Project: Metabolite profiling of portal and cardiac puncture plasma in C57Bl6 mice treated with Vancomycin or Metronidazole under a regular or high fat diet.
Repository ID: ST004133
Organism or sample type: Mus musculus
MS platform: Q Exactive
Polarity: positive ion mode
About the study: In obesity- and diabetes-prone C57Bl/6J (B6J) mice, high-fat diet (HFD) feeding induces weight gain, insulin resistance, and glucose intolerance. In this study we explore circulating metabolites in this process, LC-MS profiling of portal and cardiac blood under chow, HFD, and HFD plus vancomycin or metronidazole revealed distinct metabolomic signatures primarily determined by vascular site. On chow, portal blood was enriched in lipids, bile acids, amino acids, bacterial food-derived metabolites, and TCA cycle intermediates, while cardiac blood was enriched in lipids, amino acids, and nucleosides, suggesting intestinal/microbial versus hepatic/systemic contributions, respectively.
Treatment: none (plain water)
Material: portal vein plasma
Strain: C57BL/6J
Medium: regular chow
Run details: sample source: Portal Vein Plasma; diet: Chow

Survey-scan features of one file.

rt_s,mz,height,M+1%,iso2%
420,362.017,1.8e5,-,-
421,185.164,7.2e5,12,-
421,209.104,2.4e5,-,-
421,346.704,1.9e5,21,-
421,261.100,1.7e5,-,-
421,217.103,4.4e5,-,-
422,344.277,2.1e5,19,-
422,173.200,3.3e5,-,-
422,87.055,2.0e5,-,-
422,226.950,6.1e5,-,-
422,173.077,4.7e5,-,-
422,130.086,3.8e5,-,-
422,158.963,2.1e5,-,-
422,90.976,5.5e5,-,-
422,139.122,2.2e5,-,-
423,101.070,8.0e5,5,-
423,86.096,1.1e6,-,-
423,239.147,2.1e5,-,-
423,160.107,7.6e5,7,-
423,116.081,7.3e5,5,-
423,143.153,4.5e5,9,-
423,90.091,4.3e5,-,-
423,145.169,2.8e5,12,-
423,132.112,2.5e5,-,-
424,146.979,2.7e5,-,-
424,130.086,1.3e6,7,-
425,192.158,1.1e6,11,-
425,780.544,2.9e5,47,-
425,397.127,2.1e5,-,-
425,237.085,4.1e5,14,-
426,329.140,5.2e5,-,-
426,133.098,3.8e5,-,-
426,244.051,2.4e5,-,-
426,87.099,1.0e6,2,-
426,482.216,2.2e5,27,-
427,173.127,2.5e5,-,-
427,116.143,1.7e5,-,-
427,312.038,3.1e5,-,-
427,118.097,2.5e5,-,-
428,148.042,9.4e5,-,-
429,102.127,1.3e6,-,-
429,75.099,9.1e5,-,-
429,784.633,2.8e5,-,-
429,104.052,3.9e5,-,-
429,211.068,2.1e5,-,-
430,189.086,6.8e5,-,-
430,783.630,5.4e5,-,-
430,799.661,8.6e5,-,-
430,652.406,3.0e5,32,8
430,292.130,1.6e5,10,-
430,130.086,1.7e6,7,-
431,377.230,8.2e5,42,-
431,184.072,5.2e5,-,-
431,170.024,2.5e5,-,-
431,102.054,1.9e5,-,-
431,104.052,1.3e6,4,5
431,736.426,5.1e5,42,12
431,368.717,2.0e5,49,-
431,135.027,1.7e5,-,-
431,151.057,1.8e5,-,-
431,194.021,1.4e6,-,-
431,134.034,2.2e5,-,-
431,344.226,2.0e5,19,-
431,771.630,1.9e5,53,-
432,148.042,1.8e6,7,-
432,166.052,6.8e5,-,-
432,757.614,5.3e5,53,-
432,302.194,2.8e5,15,-
432,773.646,5.5e5,49,12
433,759.630,9.9e5,-,-
433,273.088,4.6e5,16,4
433,192.158,3.4e5,11,-
433,781.612,1.7e5,47,-
434,760.633,4.5e5,26,-
434,87.099,5.9e5,-,-
434,329.140,3.8e5,18,-
434,312.038,2.8e5,5,-
434,727.561,2.4e5,46,-
434,133.098,2.0e5,-,-
434,397.127,1.8e5,-,-
434,244.052,1.7e5,-,-
434,730.588,4.1e5,-,-
434,141.000,2.7e5,-,-
434,118.064,1.7e5,-,-
435,123.091,5.3e5,-,-
435,731.600,2.0e6,46,12
435,729.584,8.3e5,-,-
435,260.122,6.0e5,9,-
435,753.581,3.4e5,48,11
435,314.230,1.7e5,-,-
435,90.976,4.4e5,-,-
435,364.103,1.7e5,10,-
436,102.127,1.3e6,-,-
436,717.584,2.3e5,44,15
437,123.091,8.6e5,8,-
437,114.091,7.4e5,-,-
437,78.171,2.6e5,-,-
437,78.284,1.8e5,-,-
438,705.575,1.7e6,17,-
438,78.172,4.3e5,-,-
